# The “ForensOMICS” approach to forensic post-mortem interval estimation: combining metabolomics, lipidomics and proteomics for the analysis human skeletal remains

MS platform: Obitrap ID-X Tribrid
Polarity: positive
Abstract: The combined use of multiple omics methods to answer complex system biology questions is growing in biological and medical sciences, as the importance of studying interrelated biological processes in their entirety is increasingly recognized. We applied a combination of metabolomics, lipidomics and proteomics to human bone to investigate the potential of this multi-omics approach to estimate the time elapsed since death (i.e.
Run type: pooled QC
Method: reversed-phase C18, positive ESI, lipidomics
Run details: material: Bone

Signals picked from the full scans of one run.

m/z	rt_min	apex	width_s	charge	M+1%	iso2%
909.6250	12.49	1.2e6	6	2	165	-
976.1670	12.49	6.8e5	12	-	-	-
380.3392	12.50	5.1e5	10	-	-	-
555.3546	12.50	5.0e5	17	-	-	-
797.5002	12.51	2.1e6	5	2	68	-
946.1555	12.51	1.9e6	12	-	-	-
1009.7466	12.51	1.8e6	10	-	-	-
775.9891	12.51	1.6e6	6	-	-	-
815.0793	12.51	1.6e6	5	-	-	-
942.8488	12.51	1.6e6	6	-	-	-
863.5387	12.51	1.2e6	3	1	53	-
665.9228	12.51	1.2e6	9	-	-	-
820.0155	12.51	1.2e6	12	-	-	-
968.6708	12.51	1.1e6	4	-	-	-
1126.8332	12.51	1.0e6	11	-	-	-
989.6789	12.51	9.8e5	7	-	-	-
931.6382	12.51	9.8e5	9	-	-	-
951.8164	12.51	9.3e5	8	-	-	-
732.4648	12.51	6.7e5	8	-	-	-
885.5520	12.51	6.6e5	5	2	96	-
872.7705	12.53	1.5e6	5	-	-	-
846.7552	12.53	1.1e6	5	-	-	-
941.8321	12.53	6.7e5	4	-	-	-
888.1119	12.54	2.0e6	8	-	-	-
844.5882	12.54	1.9e6	6	-	-	-
837.0924	12.54	1.5e6	11	-	-	-
946.6570	12.54	1.4e6	7	-	-	-
895.7156	12.54	1.1e6	6	-	-	-
943.8533	12.54	1.0e6	6	-	-	-
596.3795	12.54	8.2e5	21	-	-	-
910.6279	12.54	7.9e5	4	-	-	-
628.4652	12.54	7.6e5	3	-	-	-
956.8625	12.54	7.4e5	13	-	-	-
584.4382	12.54	7.0e5	6	-	-	-
685.5686	12.54	6.9e5	9	-	-	-
1055.8998	12.54	5.4e5	4	-	-	-
577.8699	12.54	5.3e5	16	-	-	-
568.4799	12.54	5.2e5	23	-	-	-
1142.8248	12.54	5.2e5	5	-	-	-
932.6408	12.55	5.1e5	11	-	-	-
776.5744	12.55	5.0e5	14	-	-	-
567.0288	12.57	9.8e5	7	-	-	-
597.7527	12.57	8.6e5	19	-	-	-
596.7143	12.57	8.2e5	6	-	-	-
622.7751	12.57	6.5e5	15	-	-	-
680.4789	12.57	8.5e5	23	-	-	-
583.7460	12.57	6.7e5	20	-	-	-
921.7339	12.57	6.5e5	5	1	64	-
810.7559	12.58	1.2e6	10	1	58	-
611.0549	12.58	6.0e5	11	-	-	-
583.0773	12.59	1.3e6	14	-	-	-
636.4478	12.59	1.2e6	19	-	-	-
506.3942	12.60	8.7e5	18	-	-	-
504.7036	12.60	8.4e5	18	-	-	-
671.4644	12.60	5.2e5	19	-	-	-
568.4020	12.61	1.5e6	19	3	71	-
539.0512	12.61	1.4e6	18	-	-	-
553.7266	12.61	1.2e6	19	3	107	-
637.1164	12.61	9.7e5	20	-	-	-
665.7986	12.61	8.9e5	3	3	121	-
581.7040	12.61	8.8e5	17	-	-	-
598.4213	12.61	8.1e5	5	-	-	-
578.7491	12.61	8.1e5	8	-	-	-
856.7767	12.61	7.3e5	5	1	54	-
695.1496	12.61	5.2e5	4	-	-	-
580.9327	12.61	4.9e5	15	-	-	-
592.4212	12.62	1.8e6	23	-	-	-
567.3632	12.62	6.7e5	8	-	-	-
613.0968	12.62	5.4e5	19	-	-	-
563.4045	12.63	2.2e6	20	-	-	-
955.8527	12.63	1.7e6	9	-	-	-
607.4311	12.64	1.9e6	21	-	-	-
491.8776	12.64	1.2e6	24	-	-	-
509.7005	12.64	8.5e5	18	-	-	-
539.7200	12.64	6.7e5	14	-	-	-
493.6522	12.65	9.4e5	12	-	-	-
508.6617	12.66	7.5e5	13	-	-	-
419.3174	12.66	5.5e5	23	-	-	-
957.7897	12.66	4.8e5	11	-	-	-
931.7744	12.67	1.5e6	8	1	85	-
873.7752	12.67	8.5e5	7	-	-	-
847.7591	12.67	7.6e5	8	-	-	-
980.8648	12.67	7.1e5	10	1	77	-
664.4611	12.67	6.8e5	22	-	-	-
708.5136	12.67	6.4e5	19	-	-	-
658.4768	12.67	5.3e5	8	-	-	-
911.7336	12.67	4.8e5	4	-	-	-
549.0637	12.67	1.1e6	20	-	-	-
883.7167	12.67	7.3e5	8	1	58	-
567.6971	12.67	6.1e5	4	-	-	-
695.1492	12.67	5.9e5	3	-	-	-
514.3923	12.67	5.5e5	18	-	-	-
548.3948	12.68	2.1e6	22	3	97	-
577.3683	12.68	5.8e5	7	-	-	-
538.3466	12.68	5.2e5	11	-	-	-
483.3782	12.69	1.7e6	20	-	-	-
832.7767	12.69	7.1e5	7	1	62	-
582.0386	12.69	7.0e5	12	3	72	-
461.3656	12.69	5.2e5	13	-	-	-
807.7646	12.69	5.1e5	7	1	54	-
563.0702	12.70	2.3e6	23	-	-	-
572.4336	12.70	2.2e6	19	-	-	-
505.8930	12.70	2.0e6	21	-	-	-
577.7456	12.70	2.0e6	21	-	-	-
533.7195	12.70	1.8e6	21	3	112	-
513.8904	12.70	1.6e6	21	-	-	-
539.3857	12.70	1.1e6	9	-	-	-
942.8501	12.70	1.0e6	5	-	-	-
510.0350	12.70	9.9e5	11	-	-	-
519.7131	12.70	8.0e5	17	-	-	-
666.4683	12.70	7.7e5	11	-	-	-
627.1036	12.70	7.7e5	23	-	-	-
780.7457	12.70	7.0e5	6	1	51	-
608.0998	12.70	6.7e5	12	-	-	-
611.3895	12.70	5.4e5	21	3	65	-
909.7307	12.70	4.9e5	10	1	69	-
494.3209	12.70	4.9e5	12	-	-	-
536.4049	12.71	8.7e5	11	-	-	-
569.0706	12.71	7.1e5	15	-	-	-
919.7743	12.71	6.1e5	5	-	-	-
592.7556	12.72	1.9e6	20	-	-	-
806.7615	12.72	7.6e5	7	-	-	-
656.4552	12.73	6.2e5	7	-	-	-
479.3111	12.73	5.7e5	13	-	-	-
550.9220	12.73	5.5e5	15	-	-	-
607.0967	12.74	2.1e6	19	-	-	-
504.3690	12.74	8.5e5	7	-	-	-
705.5147	12.74	6.7e5	20	-	-	-
602.9455	12.74	6.5e5	24	-	-	-
661.4893	12.74	5.0e5	14	-	-	-
644.4109	12.74	4.8e5	12	-	-	-
491.3759	12.75	2.0e6	20	-	-	-
519.0441	12.75	1.5e6	24	-	-	-
524.3760	12.75	1.2e6	13	1	21	-
553.0222	12.75	4.9e5	16	-	-	-
622.1065	12.76	1.9e6	20	-	-	-
572.9348	12.76	8.2e5	5	-	-	-
525.0447	12.76	5.5e5	19	-	-	-
695.4837	12.76	5.3e5	7	-	-	-
875.7490	12.77	7.1e5	5	1	57	-
552.6879	12.80	7.3e5	16	-	-	-
528.4077	12.80	1.3e6	19	-	-	-
483.8801	12.80	9.8e5	18	2	48	-
478.9768	12.80	7.2e5	19	-	-	-
651.7917	12.80	6.3e5	19	-	-	-
534.7223	12.80	5.6e5	9	-	-	-
430.9154	12.80	5.0e5	17	-	-	-
523.3372	12.81	1.1e6	3	-	-	-
495.0253	12.81	5.4e5	3	-	-	-
923.7461	12.84	8.9e5	14	1	61	-
1081.8029	12.85	2.2e6	12	1	47	-
880.6162	12.85	2.0e6	6	-	-	-
887.6105	12.85	2.0e6	2	2	90	-
1141.8249	12.85	1.9e6	2	-	-	-
945.6527	12.85	1.9e6	9	1	63	-
965.7207	12.85	1.6e6	10	-	-	-
924.6431	12.85	1.6e6	3	-	-	-
837.0914	12.85	1.4e6	3	-	-	-
944.8638	12.85	1.3e6	11	1	67	-
819.5121	12.85	1.3e6	10	2	75	-
910.1247	12.85	1.2e6	9	-	-	-
1126.8307	12.85	1.0e6	11	-	-	-
863.5408	12.85	9.7e5	11	-	-	-
990.1814	12.85	9.1e5	11	-	-	-
702.5031	12.85	6.2e5	5	-	-	-
775.9874	12.86	1.5e6	3	-	-	-
932.1398	12.86	1.4e6	3	-	-	-
897.7328	12.86	1.2e6	4	-	-	-
604.5396	12.86	9.5e5	8	-	-	-
841.5254	12.86	9.5e5	10	-	-	-
975.7606	12.86	9.3e5	10	-	-	-
910.7843	12.86	8.4e5	10	-	-	-
1038.7787	12.86	8.0e5	10	-	-	-
798.5033	12.86	7.5e5	8	-	-	-
1011.6949	12.86	7.2e5	3	-	-	-
683.5025	12.86	6.9e5	3	-	-	-
732.4636	12.86	5.9e5	5	-	-	-
885.5509	12.86	5.3e5	5	-	-	-
975.6626	12.86	4.9e5	4	-	-	-
950.7488	12.88	9.1e5	6	-	-	-
947.1564	12.88	6.2e5	10	-	-	-
469.3944	12.88	5.9e5	9	-	-	-
754.4774	12.89	9.3e5	6	-	-	-
864.0391	12.89	7.2e5	9	-	-	-
953.6525	12.89	6.4e5	11	-	-	-
603.5363	12.90	1.9e6	8	-	-	-
577.5208	12.91	2.0e6	7	1	55	-
881.1168	12.91	1.0e6	9	-	-	-
801.0627	12.91	8.8e5	6	-	-	-
869.4920	12.91	7.8e5	4	-	-	-
886.0518	12.91	7.6e5	6	-	-	-
710.4496	12.91	6.8e5	13	-	-	-
968.6681	12.91	6.8e5	15	-	-	-
906.7021	12.91	5.9e5	9	-	-	-
908.8474	12.91	5.2e5	7	-	-	-
508.4584	12.91	4.9e5	9	-	-	-
857.7486	12.92	9.2e5	9	-	-	-
1184.8474	12.93	2.0e6	10	-	-	-
824.7712	12.93	1.7e6	7	-	-	-
842.0264	12.93	1.2e6	8	-	-	-
931.6360	12.93	1.1e6	6	-	-	-
989.6800	12.93	1.1e6	10	-	-	-
976.7661	12.93	6.1e5	9	-	-	-
557.4446	12.93	5.7e5	10	-	-	-
688.4390	12.93	5.6e5	8	-	-	-
1142.8283	12.93	5.5e5	12	-	-	-
798.0003	12.94	1.1e6	10	-	-	-
732.4624	12.94	7.7e5	4	-	-	-
925.1452	12.94	6.0e5	6	-	-	-
1098.8023	12.95	5.9e5	4	-	-	-
1052.7677	12.96	2.3e6	7	-	-	-
865.5978	12.96	2.2e6	9	-	-	-
1140.8206	12.96	2.1e6	10	-	-	-
933.8605	12.96	1.8e6	10	-	-	-
1185.8506	12.96	1.3e6	7	1	32	-
956.8636	12.96	1.3e6	10	1	53	-
598.0872	12.96	1.3e6	3	-	-	-
967.6649	12.96	1.1e6	6	-	-	-
825.7744	12.96	9.2e5	6	-	-	-
994.7528	12.96	8.4e5	10	-	-	-
789.6147	12.96	7.3e5	11	-	-	-
958.8778	12.96	7.1e5	12	-	-	-
1010.7454	12.96	6.9e5	3	-	-	-
898.7352	12.96	6.6e5	13	-	-	-
867.1008	12.96	6.5e5	6	-	-	-
1012.1928	12.96	6.0e5	7	-	-	-
990.6846	12.96	5.6e5	4	-	-	-
672.4918	12.96	5.1e5	11	-	-	-
524.4534	12.96	5.0e5	12	-	-	-
872.7709	12.97	1.8e6	3	-	-	-
932.7925	12.97	1.8e6	3	-	-	-
934.8009	12.97	1.6e6	2	-	-	-
846.7556	12.97	1.2e6	4	-	-	-
906.7747	12.97	1.2e6	4	-	-	-
898.7862	12.97	9.3e5	15	-	-	-
888.6142	12.97	8.9e5	10	-	-	-
924.7497	13.01	5.1e5	4	-	-	-
933.7919	13.02	1.1e6	8	-	-	-
899.7905	13.02	5.2e5	4	-	-	-
885.8108	13.02	5.1e5	9	-	-	-
820.7401	13.02	5.2e5	4	-	-	-
822.7544	13.02	5.0e5	5	-	-	-
866.8098	13.04	1.8e6	4	1	23	-
858.7918	13.04	1.6e6	6	1	54	-
884.8076	13.04	8.9e5	7	-	-	-
838.7864	13.04	5.9e5	7	1	65	-
642.4483	13.04	5.2e5	10	-	-	-
847.7581	13.05	6.1e5	4	-	-	-
832.7766	13.07	7.7e5	6	1	64	-
954.8496	13.11	1.0e6	6	-	-	-
862.7859	13.11	5.9e5	6	1	63	-
955.8535	13.12	1.0e6	4	-	-	-
640.7402	13.12	5.4e5	7	-	-	-
888.8034	13.12	5.0e5	4	1	77	-
869.7578	13.13	2.1e6	6	1	57	17
944.8647	13.13	1.0e6	7	-	-	-
921.7892	13.14	8.1e5	8	1	73	-
510.3686	13.14	5.1e5	14	-	-	-
911.7455	13.15	5.1e5	10	-	-	-
813.7314	13.15	5.0e5	6	-	-	-
495.0251	13.17	5.3e5	16	-	-	-
808.7766	13.18	1.3e6	7	1	55	26
834.7921	13.19	1.9e6	9	1	58	-
861.8105	13.19	1.4e6	7	-	-	-
651.1229	13.19	1.2e6	18	1	27	-
888.8374	13.19	8.2e5	5	1	47	-
886.8226	13.19	7.9e5	9	1	88	-
865.7626	13.19	5.2e5	6	1	77	-
695.1489	13.21	4.9e5	16	-	-	-
860.8073	13.22	2.2e6	6	-	-	-
839.7472	13.22	8.0e5	9	-	-	-
862.8201	13.22	7.1e5	7	-	-	-
625.7303	13.23	5.5e5	13	-	-	-
553.0219	13.25	6.9e5	13	-	-	-
867.1031	13.25	5.1e5	6	-	-	-
493.9865	13.27	7.6e5	9	-	-	-
554.7292	13.27	5.8e5	4	-	-	-
523.6712	13.27	4.9e5	19	-	-	-
627.7726	13.28	6.3e5	5	-	-	-
666.4236	13.28	5.9e5	3	-	-	-
504.7034	13.29	9.2e5	15	-	-	-
708.5134	13.29	6.8e5	19	-	-	-
695.4829	13.29	6.4e5	23	-	-	-
613.0966	13.30	7.5e5	19	-	-	-
926.7666	13.34	6.6e5	9	-	-	-
946.8801	13.35	1.4e6	6	1	60	25
837.5928	13.35	5.4e5	18	-	-	-
605.5523	13.35	5.1e5	5	-	-	-
656.7891	13.35	4.8e5	5	-	-	-
935.8748	13.36	1.1e6	5	-	-	-
956.8643	13.36	1.1e6	7	1	77	-
910.6270	13.36	4.9e5	13	-	-	-
874.7867	13.38	2.3e6	3	1	58	-
900.8027	13.38	1.6e6	3	-	-	-
920.8640	13.38	6.7e5	6	1	75	-
873.7742	13.38	5.5e5	6	-	-	-
640.4061	13.38	4.9e5	15	-	-	-
925.7636	13.40	1.1e6	10	-	-	-
1012.1946	13.40	5.1e5	19	-	-	-
853.8055	13.40	5.1e5	8	-	-	-
977.7767	13.40	5.1e5	5	-	-	-
728.0001	13.40	5.7e5	5	-	-	-
555.3551	13.40	4.9e5	41	-	-	-
849.7743	13.41	7.0e5	7	-	-	-
898.7895	13.41	5.0e5	20	-	-	-
582.0383	13.42	9.6e5	6	3	54	-
569.0709	13.42	8.8e5	6	-	-	-
899.7479	13.42	6.0e5	7	1	50	-
1126.8319	13.42	9.1e5	12	-	-	-
950.7273	13.42	8.2e5	17	-	-	-
852.8023	13.42	8.1e5	7	-	-	-
705.9875	13.42	7.2e5	4	-	-	-
703.5391	13.42	6.3e5	19	-	-	-
1011.6939	13.42	6.2e5	5	-	-	-
538.3468	13.42	5.9e5	11	-	-	-
820.5161	13.42	5.7e5	8	-	-	-
750.0124	13.42	5.5e5	8	-	-	-
537.6781	13.48	1.3e6	11	-	-	-
860.8076	13.51	1.2e6	7	1	56	-
886.8235	13.51	8.8e5	7	1	68	-
834.7919	13.51	5.1e5	5	1	79	-
369.3532	13.52	8.0e5	6	-	-	-
1170.8575	13.56	7.5e5	3	-	-	-
823.0763	13.57	6.2e5	7	-	-	-
918.8494	13.58	2.3e6	5	1	52	29
892.8337	13.58	1.8e6	11	1	59	19
1011.6932	13.58	5.8e5	5	-	-	-
893.7932	13.58	5.2e5	11	-	-	-
671.1300	13.62	6.5e5	9	-	-	-
867.7782	13.64	1.3e6	5	1	54	-
504.7034	13.64	1.1e6	6	-	-	-
888.8383	13.65	1.4e6	8	1	61	-
890.8521	13.65	1.1e6	6	1	62	-
841.7628	13.65	1.1e6	5	1	54	-
534.7225	13.65	5.8e5	13	-	-	-
596.7136	13.69	7.1e5	6	-	-	-
656.4551	13.69	6.0e5	6	-	-	-
695.1488	13.70	7.1e5	3	-	-	-
837.5934	13.70	6.4e5	5	-	-	-
695.8177	13.70	5.2e5	23	-	-	-
639.4758	13.70	4.9e5	56	-	-	-
958.8814	13.78	1.1e6	5	1	69	-
876.8009	13.81	1.5e6	3	-	-	-
874.7863	13.81	1.3e6	3	-	-	-
960.8943	13.82	1.1e6	8	1	67	-
937.8207	13.82	1.0e6	7	1	69	-
911.8049	13.85	1.6e6	6	1	64	-
935.8823	13.87	1.1e6	6	1	30	-
640.4050	13.94	5.9e5	4	-	-	-
508.6614	13.95	8.8e5	3	-	-	-
534.7224	13.95	8.0e5	8	-	-	-
464.6354	13.95	5.1e5	11	-	-	-
380.3387	13.95	5.0e5	17	-	-	-
523.6715	13.98	4.9e5	8	-	-	-
597.0482	13.99	5.7e5	4	-	-	-
822.7537	14.00	1.9e6	3	-	-	-
879.7429	14.00	1.1e6	3	-	-	-
753.9748	14.00	1.1e6	7	-	-	-
905.7613	14.00	1.0e6	4	-	-	-
469.8639	14.00	8.1e5	5	-	-	-
710.4502	14.00	7.3e5	4	-	-	-
550.9213	14.00	6.9e5	5	-	-	-
910.6270	14.00	6.1e5	10	-	-	-
928.8325	14.00	6.1e5	4	-	-	-
820.7397	14.01	2.4e6	4	1	77	-
888.7656	14.01	1.9e6	2	-	-	-
918.8116	14.01	1.8e6	2	-	-	-
493.9864	14.01	8.3e5	14	-	-	-
882.7650	14.01	8.0e5	3	-	-	-
683.5022	14.01	7.7e5	5	-	-	-
508.9958	14.01	5.9e5	4	-	-	-
642.4468	14.01	5.4e5	7	-	-	-
702.5021	14.01	4.8e5	7	-	-	-
822.5752	14.03	2.3e6	5	-	-	-
788.6108	14.03	2.2e6	5	-	-	-
1184.8472	14.03	2.1e6	3	1	57	21
1140.8204	14.03	2.1e6	3	-	-	-
945.6535	14.03	1.9e6	3	2	91	-
684.5635	14.03	1.8e6	9	-	-	-
688.5224	14.03	1.8e6	3	-	-	-
732.5485	14.03	1.6e6	2	-	-	-
640.5373	14.03	1.6e6	5	-	-	-
527.4364	14.03	1.6e6	4	-	-	-
921.6926	14.03	1.5e6	3	-	-	-
571.4614	14.03	1.4e6	4	1	33	-
596.5111	14.03	1.4e6	4	-	-	-
646.9719	14.03	1.3e6	5	-	-	-
797.4995	14.03	1.2e6	4	1	64	-
729.5934	14.03	1.2e6	4	-	-	-
757.0373	14.03	1.2e6	8	-	-	-
584.4746	14.03	1.2e6	8	-	-	-
950.7266	14.03	1.1e6	3	-	-	-
990.1816	14.03	1.1e6	4	-	-	-
596.3794	14.03	9.8e5	8	-	-	-
659.5143	14.03	9.5e5	6	-	-	-
628.5010	14.03	9.5e5	6	-	-	-
658.4767	14.03	8.7e5	3	-	-	-
888.6146	14.03	8.7e5	6	-	-	-
557.4457	14.03	8.6e5	3	-	-	-
863.5377	14.03	8.3e5	4	2	116	-
